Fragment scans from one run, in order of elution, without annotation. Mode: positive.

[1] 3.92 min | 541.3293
mz,intensity
87.0409,113
89.0584,770
102.0655,135
124.0809,144
133.0845,749
144.0741,99
146.0929,187
155.0972,168
177.0525,125
177.1109,541
199.1247,163
215.1265,999
216.1275,126
221.1358,196
243.1504,214
259.1519,188
303.1808,232
523.3083,271

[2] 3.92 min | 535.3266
mz,intensity
80.0530,149
87.0432,189
89.0583,684
102.0663,206
107.0692,96
124.0788,246
133.0839,999
146.0918,173
155.0980,236
168.1049,72
175.0900,68
177.1100,553
186.1152,69
199.1250,234
210.1117,89
221.1374,235
309.1917,73
533.2565,263

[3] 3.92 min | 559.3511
mz,intensity
89.0584,378
102.0665,54
125.0932,70
133.0851,277
166.0888,71
177.1112,141
188.1053,61
199.1227,74
215.1268,999
216.1304,124
221.1359,100
259.1533,121
303.1764,60
523.3130,154
541.3219,117
542.3284,57
557.3080,80
559.3528,108

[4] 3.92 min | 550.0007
mz,intensity
80.0532,194
87.0436,135
89.0579,918
102.0667,203
124.0792,207
133.0840,999
144.0760,104
146.0925,112
155.0981,443
166.0885,77
168.1028,79
177.1107,525
178.1140,99
188.1055,97
199.1228,180
210.1160,94
221.1374,293
309.1887,88

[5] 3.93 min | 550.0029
mz,intensity
80.0533,85
87.0423,171
89.0581,699
102.0653,145
117.0892,63
124.0786,161
131.0660,94
133.0842,999
146.0930,93
155.0978,303
166.0908,87
177.1107,419
188.1040,60
199.1241,258
221.1378,298
243.1489,70
265.1666,89
547.3170,40

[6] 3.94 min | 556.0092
mz,intensity
89.0578,811
102.0645,122
133.0845,753
144.0751,175
146.0922,125
155.0974,162
166.0877,129
177.1114,512
199.1228,222
210.1178,117
215.1262,999
221.1368,325
232.1286,117
243.1519,179
259.1502,155
303.1785,134
523.3126,130
541.3198,157

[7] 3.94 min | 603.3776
mz,intensity
89.0570,65
133.0844,130
197.1162,77
215.1259,999
216.1295,187
259.1525,200
260.1547,47
303.1794,154
347.2034,44
567.3368,169
585.3478,188
586.3576,63
603.3776,182

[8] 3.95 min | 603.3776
mz,intensity
89.0579,118
125.0957,66
133.0839,100
177.1112,51
197.1154,55
215.1263,999
216.1294,135
259.1511,131
303.1789,165
347.2062,40
567.3397,151
585.3491,152
586.3503,53
603.3762,194

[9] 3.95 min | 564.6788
mz,intensity
80.0536,157
87.0412,171
89.0582,846
102.0665,200
124.0794,193
133.0843,999
134.0852,121
146.0920,144
155.0975,213
177.1103,522
188.1006,116
190.1210,57
199.1241,257
210.1119,69
221.1361,167
243.1505,105
265.1627,102
287.1749,71

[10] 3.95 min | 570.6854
mz,intensity
80.0537,113
87.0409,162
89.0589,676
102.0672,302
124.0799,370
131.0680,146
133.0844,999
155.0974,151
166.0904,102
177.1109,545
199.1210,258
210.1158,121
215.1252,263
221.1371,359
232.1293,145
243.1490,116
393.2113,85
563.0225,85

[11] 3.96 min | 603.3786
mz,intensity
89.0583,142
133.0840,105
177.1107,50
215.1263,999
216.1301,201
259.1521,198
303.1802,124
567.3356,129
585.3490,218
586.3622,69
603.3773,198

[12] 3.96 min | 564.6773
mz,intensity
87.0422,213
89.0583,993
102.0665,160
103.0387,142
111.0720,69
117.0913,78
124.0796,354
131.0702,89
133.0856,999
146.0926,255
155.0980,295
168.1017,130
177.1097,817
190.1221,131
199.1262,266
212.1405,81
221.1406,316
243.1498,174

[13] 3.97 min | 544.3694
mz,intensity
87.0420,50
89.0587,192
102.0656,120
121.1030,57
133.0852,224
146.0916,103
177.0555,69
177.1101,105
201.1471,999
202.1493,159
215.1302,73
433.8241,51
509.3506,51
527.3421,396
528.3477,99
529.3426,52
542.2445,49
544.3668,263

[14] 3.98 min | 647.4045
mz,intensity
89.0582,113
133.0847,110
177.1121,49
197.1157,57
215.1261,999
216.1303,200
259.1509,162
303.1783,143
347.2065,44
611.3673,97
612.3647,41
629.3720,114
630.3792,44
647.4043,288

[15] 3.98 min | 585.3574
mz,intensity
80.0540,169
87.0425,309
89.0583,765
102.0667,164
117.0903,139
124.0807,117
133.0837,999
146.0915,179
177.1111,575
197.1160,145
199.1236,296
210.1162,205
215.1266,794
216.1321,138
243.1551,177
259.1522,151
343.1596,268
567.3339,197

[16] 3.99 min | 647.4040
mz,intensity
89.0581,107
133.0849,90
197.1174,88
215.1260,999
216.1279,69
259.1539,228
303.1790,140
347.2045,51
611.3665,87
629.3733,120
630.3802,56
647.4052,246

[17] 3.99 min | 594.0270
mz,intensity
87.0404,193
89.0587,939
102.0664,262
124.0787,117
131.0709,107
133.0847,999
134.0889,112
146.0943,193
155.0973,147
177.1112,946
188.1012,160
199.1236,347
221.1343,553
232.1271,114
243.1523,154
265.1658,116
343.1650,139
591.3351,143

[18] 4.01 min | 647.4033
mz,intensity
89.0590,98
125.0958,47
133.0850,120
177.1103,75
215.1261,999
216.1279,116
259.1521,112
303.1780,133
304.1841,42
347.2056,55
611.3596,120
629.3744,143
647.4011,267

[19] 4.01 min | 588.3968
mz,intensity
89.0585,458
102.0620,101
124.0767,132
133.0843,639
177.1102,201
183.1389,110
188.1019,134
201.1462,999
202.1485,200
215.1235,99
221.1363,380
265.1600,99
343.1644,342
344.1719,307
571.3693,421
572.3671,243
585.2715,200
588.3994,657

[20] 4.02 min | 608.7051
mz,intensity
80.0537,160
87.0425,109
89.0578,727
102.0676,128
117.0894,138
124.0793,103
133.0850,999
146.0899,103
155.0968,193
168.1065,111
175.0945,168
177.1100,681
180.1021,382
199.1245,411
221.1360,308
301.1565,109
303.1667,160
397.2452,98

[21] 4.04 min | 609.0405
mz,intensity
83.0488,165
87.0430,138
89.0573,546
131.0672,204
133.0850,999
134.0879,198
155.0970,219
166.0899,165
168.1051,181
177.1113,811
178.1186,192
180.1005,469
199.1237,257
221.1357,198
243.1435,179
301.1479,192
303.1646,234
607.3108,184

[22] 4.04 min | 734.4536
mz,intensity
89.0575,95
125.0920,28
133.0852,100
177.1101,57
197.1139,64
215.1259,574
216.1319,65
259.1530,109
260.1535,31
303.1282,30
303.1773,71
304.1860,27
347.2137,44
373.2153,28
435.2516,30
699.4061,41
717.4289,70
734.4559,999

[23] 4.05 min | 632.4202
mz,intensity
89.0581,647
102.0665,94
133.0842,515
155.0976,122
166.0882,87
177.1109,453
183.1357,146
199.1255,98
201.1485,999
202.1548,114
215.1251,91
221.1365,115
227.1380,87
243.1532,137
298.1682,83
615.3983,287
616.4030,159
632.4249,604

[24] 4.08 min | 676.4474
mz,intensity
89.0573,383
133.0843,529
166.0862,170
177.1099,367
183.1370,484
192.1013,999
193.1032,219
201.1459,551
220.0959,162
264.0814,216
301.1525,297
343.1696,281
387.1578,354
389.1694,648
429.1655,243
492.2414,187
659.4127,184
676.4570,577

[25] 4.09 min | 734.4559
mz,intensity
81.0320,100
89.0565,88
119.0861,63
123.0810,56
133.0665,65
133.0802,107
141.0903,99
161.0933,126
175.1138,61
181.1014,56
213.1137,59
215.1262,999
216.1297,88
259.1577,108
303.1791,192
347.2070,79
717.4302,134
734.4558,748

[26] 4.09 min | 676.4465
mz,intensity
89.0577,744
133.0841,697
177.1112,306
183.1361,238
192.0995,999
201.1458,940
264.0886,301
266.1003,211
291.1688,186
301.1521,255
343.1643,242
367.1626,274
387.1543,280
389.1651,466
429.1647,280
492.2436,223
659.4283,190
676.4523,756

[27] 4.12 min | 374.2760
mz,intensity
107.0831,68
133.0999,61
145.1000,59
159.1158,90
161.1302,62
185.1315,78
199.1470,51
200.1495,40
201.1666,45
213.1618,109
247.1650,48
259.1685,51
261.1846,48
355.2608,999
356.2661,239
357.2674,59
374.2783,146

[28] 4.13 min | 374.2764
mz,intensity
95.0835,97
133.1021,70
145.0994,68
147.1144,53
159.1145,91
173.1340,44
199.1449,42
213.1625,58
214.1639,60
227.1767,53
261.1800,108
355.2610,999
356.2651,333
374.2768,122

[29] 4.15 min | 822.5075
mz,intensity
81.0324,164
83.0465,146
89.0593,352
93.0695,138
97.0633,164
131.0832,158
133.0831,148
147.1156,162
149.0947,146
151.0741,142
171.1086,178
197.1153,206
201.1247,136
215.1256,999
259.1502,244
265.1538,156
277.1759,140
822.5125,847

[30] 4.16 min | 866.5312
mz,intensity
81.0311,372
89.0591,203
91.0542,250
119.0851,252
123.0783,370
131.0852,211
133.0645,304
133.0858,353
157.1012,269
159.1151,242
167.0862,225
167.1069,230
169.0969,284
183.1155,245
197.1151,225
215.1249,999
219.1395,250
866.5393,894

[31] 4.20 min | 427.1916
mz,intensity
89.0577,67
93.0692,85
105.0682,47
117.0866,48
121.0991,60
135.1138,72
137.0460,51
147.1148,59
165.1263,90
197.1142,59
217.1142,46
299.1363,49
326.2452,46
367.1679,112
412.3197,75
425.1753,51
425.3018,58
427.1932,999

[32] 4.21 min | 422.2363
mz,intensity
79.0538,163
83.0485,939
93.0584,124
106.0703,140
119.0825,224
121.0974,237
141.0884,116
147.1159,287
165.1247,603
175.1276,134
283.1907,192
285.1669,999
286.1718,221
345.1936,388
351.2341,169
369.2436,290
387.2488,445
405.2649,145

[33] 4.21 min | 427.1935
mz,intensity
79.0553,24
95.0863,47
121.1004,77
147.1155,43
165.1264,27
175.1376,37
180.1089,23
187.1102,27
187.1475,31
240.1506,41
305.1349,24
307.1448,25
367.1722,82
368.1742,45
371.2614,26
412.3106,32
425.2060,61
427.1929,999

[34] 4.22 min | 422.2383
mz,intensity
81.0672,157
83.0476,951
84.0497,161
105.0667,273
133.0855,164
147.1151,299
165.1250,784
225.1491,424
225.1729,170
285.1670,999
286.1731,241
306.1844,157
345.1891,909
351.2359,318
369.2451,360
377.0254,164
387.2457,305
405.2626,238

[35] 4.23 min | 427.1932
mz,intensity
105.0683,44
119.0822,37
121.1006,66
137.9205,22
147.1138,59
149.0845,28
165.1259,54
183.1345,25
195.1360,24
273.2170,23
277.1380,22
306.1465,22
307.1492,27
367.1671,105
425.1755,26
425.2114,62
425.2507,23
427.1953,999

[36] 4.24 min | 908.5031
mz,intensity
81.0327,84
119.0857,66
125.0974,83
131.0830,197
143.0850,65
157.0820,76
159.1151,69
161.0940,68
167.1055,64
169.0971,79
183.1126,96
185.1303,77
193.0978,63
213.1288,68
271.1527,64
291.1649,66
297.1335,108
908.5046,999

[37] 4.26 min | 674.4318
mz,intensity
89.0584,481
90.0606,130
102.0652,116
133.0835,406
141.0876,80
168.1024,112
177.1108,222
192.1063,87
199.1311,942
219.1223,87
243.1574,91
276.1527,113
294.1852,99
341.1550,78
387.1565,78
617.2241,78
639.4035,112
674.4344,999

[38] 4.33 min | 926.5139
mz,intensity
131.0822,301
133.0636,349
137.0940,257
157.0982,479
167.1019,479
171.1192,270
173.0988,257
185.1286,380
213.1270,322
221.1170,325
227.1097,284
303.1238,270
395.2444,260
691.3834,311
710.3958,298
908.5015,626
909.5044,434
926.5140,999

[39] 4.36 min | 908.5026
mz,intensity
135.1152,153
157.0995,62
261.1100,58
279.1198,109
297.1326,220
303.1223,51
339.1429,55
655.3604,77
673.3721,126
691.3831,196
692.3878,73
709.3965,239
710.3971,79
727.4077,270
728.4086,117
745.4215,125
746.4251,81
908.5034,999

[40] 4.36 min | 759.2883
mz,intensity
81.0283,77
89.0574,136
129.0665,143
169.1215,95
181.1017,77
199.1313,322
200.1401,77
297.1190,486
298.1274,75
299.1365,112
339.1287,108
455.1553,80
473.1563,140
523.2309,95
583.2576,300
584.2566,86
756.4135,85
759.2918,999

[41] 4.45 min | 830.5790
mz,intensity
243.1354,90
307.2408,98
335.2348,83
353.2457,644
354.2492,155
371.2579,259
372.2584,67
389.2686,425
390.2717,103
405.2664,57
407.2783,874
408.2809,235
424.3067,356
425.3102,95
427.2449,130
429.2602,999
430.2680,107
830.5856,60

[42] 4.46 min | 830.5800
mz,intensity
243.1402,92
307.2434,99
335.2352,101
353.2459,665
354.2489,160
371.2570,262
372.2590,78
387.2481,71
389.2672,503
390.2714,99
407.2771,774
408.2813,261
424.3027,440
425.3112,139
427.2485,131
429.2601,999
430.2587,115
813.5522,69

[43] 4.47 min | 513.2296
mz,intensity
121.0985,29
129.0910,24
131.0680,30
132.0969,25
133.0879,44
143.0787,26
173.1308,46
191.1446,98
199.1339,31
272.1815,23
302.0874,33
333.1638,48
393.1921,50
453.2092,98
454.2045,44
511.1871,24
511.2641,127
513.2308,999

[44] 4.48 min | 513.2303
mz,intensity
115.0767,34
117.0906,42
131.0713,42
133.0829,74
134.1058,56
142.9359,48
145.0990,69
146.1037,39
147.1162,49
173.1316,57
177.1097,70
191.1431,131
393.1853,106
451.2033,40
453.2068,210
510.2420,40
511.2541,112
513.2323,999

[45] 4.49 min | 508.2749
mz,intensity
81.0690,48
83.0467,211
93.0713,50
131.0847,56
133.0873,84
143.0677,55
147.1183,60
173.1308,135
191.1406,200
192.1423,50
361.1846,44
369.2189,52
371.2054,182
429.2633,48
431.2263,116
489.3339,57
505.3344,999
506.3387,479

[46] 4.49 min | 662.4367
mz,intensity
87.0419,211
89.0582,159
103.0389,192
119.0843,154
123.0835,129
133.0859,365
143.1068,777
144.0759,170
166.0986,159
177.1088,321
188.0949,135
243.1480,143
329.1985,137
441.2755,132
645.4074,241
646.4092,129
660.3785,192
662.4344,999

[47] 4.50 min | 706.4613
mz,intensity
83.0458,149
123.0748,83
125.0573,91
131.0656,132
131.0857,114
133.0857,157
143.1042,999
144.0786,97
177.1132,118
197.1353,89
265.1693,126
343.1671,163
549.3271,85
661.4413,93
666.6592,91
689.4248,99
704.3625,116
706.4632,687

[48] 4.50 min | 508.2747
mz,intensity
83.0478,342
105.0675,96
117.0671,103
133.1032,116
135.0785,92
143.0683,127
147.1136,96
173.1265,104
191.1416,443
193.0465,91
251.1645,175
311.1893,113
312.1911,142
371.2082,558
431.2250,163
432.2267,120
505.3340,999
506.3344,306

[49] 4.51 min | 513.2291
mz,intensity
89.0581,72
129.0706,89
131.0850,161
133.0845,59
147.1189,97
149.1351,78
173.1286,100
191.1449,124
192.1061,80
333.1714,72
351.1746,87
393.1809,89
394.2034,68
453.2119,219
454.2065,71
463.9109,69
511.2506,184
513.2300,999

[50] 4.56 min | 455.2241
mz,intensity
111.0821,105
144.0768,112
160.0744,112
171.0771,95
175.1471,128
197.0951,108
199.1323,148
204.0994,141
217.0643,95
246.1163,135
248.7986,95
276.1329,115
336.1859,108
345.1961,108
367.1760,108
421.2253,138
453.1809,161
455.2209,999

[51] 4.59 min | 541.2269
mz,intensity
102.0709,166
109.0973,134
116.0709,116
117.0521,109
131.0835,118
133.0857,134
183.1325,178
199.1200,132
241.1168,114
275.2149,134
301.1387,157
361.1564,282
439.2963,118
479.1860,148
481.2083,152
539.2172,146
539.2769,132
541.2268,999

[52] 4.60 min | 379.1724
mz,intensity
93.0655,68
98.9749,56
133.0683,49
149.0413,52
159.1167,49
163.1483,122
169.1245,52
173.8351,51
246.9441,52
259.1335,121
297.2296,52
300.1818,105
301.1965,54
319.1472,76
321.1800,59
361.2814,52
377.2681,54
379.1744,999

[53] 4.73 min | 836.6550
mz,intensity
337.2514,42
355.2617,999
356.2653,285
373.2731,596
374.2762,155
391.2825,63
426.3200,419
427.3240,137
431.2752,479
432.2802,97
817.5825,241
818.5898,107

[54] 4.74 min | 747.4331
mz,intensity
137.0951,93
148.0822,111
161.1313,182
169.0975,118
210.1373,120
213.1611,115
214.1090,89
283.1720,93
335.1814,109
339.1750,126
351.1495,103
355.2616,999
356.2644,162
357.2764,93
373.2754,600
374.2802,190
426.2430,89
745.4236,93

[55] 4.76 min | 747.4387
mz,intensity
81.0327,192
135.0802,118
165.0874,128
191.1057,163
199.1297,147
227.1419,111
337.2530,118
355.2592,999
356.2720,327
357.2705,111
373.2804,613
464.2776,118
483.2670,118
513.2758,109
581.6288,111
584.6024,118
745.3467,107
747.4430,204

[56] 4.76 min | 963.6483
mz,intensity
79.0521,226
83.0479,148
121.1003,182
125.0572,191
131.0831,243
159.0766,174
165.0890,243
210.1321,162
227.1715,159
249.1763,185
355.2573,162
356.2753,151
357.2764,999
358.2785,180
375.2874,209
393.2969,180
555.3456,235
776.6667,162

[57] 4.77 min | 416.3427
mz,intensity
135.1177,139
137.1016,118
147.1153,222
161.1301,845
163.1105,136
173.1308,255
189.0759,118
253.1986,187
255.2113,436
256.2095,124
273.2192,444
274.2303,141
275.8578,101
355.2579,134
357.2075,131
396.3198,136
398.3381,482
414.3327,999

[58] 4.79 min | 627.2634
mz,intensity
91.0528,75
133.0844,78
177.1099,149
185.1283,122
204.9681,77
245.9394,72
298.1580,85
327.1542,72
332.9333,75
395.9824,98
542.0090,77
560.0090,98
567.2437,102
623.0291,101
624.0341,999
625.0266,102
625.2360,97
627.2612,291

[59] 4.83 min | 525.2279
mz,intensity
133.0632,73
133.0930,67
145.0980,127
155.0815,59
177.1075,73
185.1320,59
201.1649,63
203.1422,110
204.1472,84
241.1841,66
265.1750,56
345.1667,240
385.2000,74
405.1853,187
465.2084,167
471.3108,77
523.2687,59
525.2331,999

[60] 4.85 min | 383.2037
mz,intensity
89.0590,82
95.0841,136
119.0818,96
120.0917,58
121.0992,167
139.1079,58
145.0984,67
179.1458,85
203.1398,159
261.1444,196
263.1531,96
301.1599,66
321.1257,66
321.1617,438
322.1692,64
323.1383,99
381.1405,61
381.1868,999

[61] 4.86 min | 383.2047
mz,intensity
79.0523,65
88.0021,49
95.0474,65
107.0867,54
121.0671,57
121.1001,71
145.0978,129
156.0897,54
183.9393,60
189.0213,60
250.1818,64
261.1386,118
285.1667,55
321.1629,262
323.1886,67
367.2388,52
381.1898,999
381.2515,62

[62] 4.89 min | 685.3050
mz,intensity
83.0472,137
133.0857,131
141.0712,102
143.0805,133
145.0990,102
177.1091,100
221.1340,88
243.1705,104
291.0890,82
387.8910,86
488.3741,86
565.2645,110
625.2017,82
625.2900,232
626.2853,137
683.2699,116
683.3269,137
685.3058,999

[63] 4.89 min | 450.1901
mz,intensity
130.0630,212
160.0732,506
196.0372,152
219.0912,163
249.1415,292
290.1231,155
294.1317,707
295.1367,201
303.1720,155
325.1550,475
351.2119,269
362.1387,168
408.1470,999
414.2969,222
415.3155,160
418.2068,225
447.2964,160
450.1839,170

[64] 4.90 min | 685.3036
mz,intensity
95.0816,79
133.0983,78
145.1015,59
153.0706,72
224.1304,63
224.1626,60
243.1700,128
385.1997,59
445.2287,113
501.7131,62
505.2290,57
565.2672,122
566.2582,84
625.2977,251
626.2745,88
659.1001,56
683.3178,156
685.3068,999

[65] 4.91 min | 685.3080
mz,intensity
89.0568,143
133.0852,69
144.0819,89
157.0690,56
196.1270,61
225.1585,77
233.1548,60
243.1695,168
304.1776,85
317.8521,71
422.2475,58
467.2982,63
489.8071,63
565.2574,246
566.2787,74
625.2724,155
683.3184,78
685.3046,999

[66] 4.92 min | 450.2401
mz,intensity
120.0802,130
124.0732,217
130.0623,143
160.0721,999
161.0726,139
180.1014,326
215.1797,139
221.1081,187
233.1062,169
249.1393,160
266.0504,287
290.1186,146
294.1351,895
295.1400,599
303.1657,342
325.1564,712
362.1403,407
408.1449,495

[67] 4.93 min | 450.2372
mz,intensity
83.0453,126
130.0646,220
147.0610,121
147.1156,197
160.0759,999
161.0740,173
180.1014,368
235.1225,271
280.1197,126
290.1223,155
293.1238,163
294.1351,821
295.1421,308
325.1544,434
326.1475,180
336.1221,175
408.1457,528
409.1436,148

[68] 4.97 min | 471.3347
mz,intensity
171.1366,999
172.1398,137
453.3055,158
454.3057,42
469.2037,56

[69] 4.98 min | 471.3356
mz,intensity
133.0851,52
171.1365,999
172.1399,87
453.3038,174
454.3094,43
469.2027,43
471.3336,58

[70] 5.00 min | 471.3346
mz,intensity
89.0588,51
171.1363,999
172.1402,79
453.3047,168
469.2059,58
471.3383,54

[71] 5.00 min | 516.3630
mz,intensity
89.0580,58
171.1364,999
172.1398,111
497.3320,187
514.3582,205

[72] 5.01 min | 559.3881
mz,intensity
89.0584,71
133.0854,47
171.1364,999
172.1396,140
541.3580,259
542.3590,74
559.3878,170

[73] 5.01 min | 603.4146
mz,intensity
133.0850,41
171.1363,999
172.1403,97
585.3888,114
603.4140,129

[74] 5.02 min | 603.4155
mz,intensity
89.0585,81
133.0844,54
171.1367,999
172.1402,118
585.3850,223
586.3881,71
603.4156,189

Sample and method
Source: Homo sapiens
Instrument: maXis impact HD
Method: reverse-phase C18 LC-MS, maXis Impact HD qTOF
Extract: 90% ethanol-water
Material: stool (fecal swab)
Data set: American Gut Phase 1 - Metabolomics
Keywords: human, stool, fecal, metabolome
Accession: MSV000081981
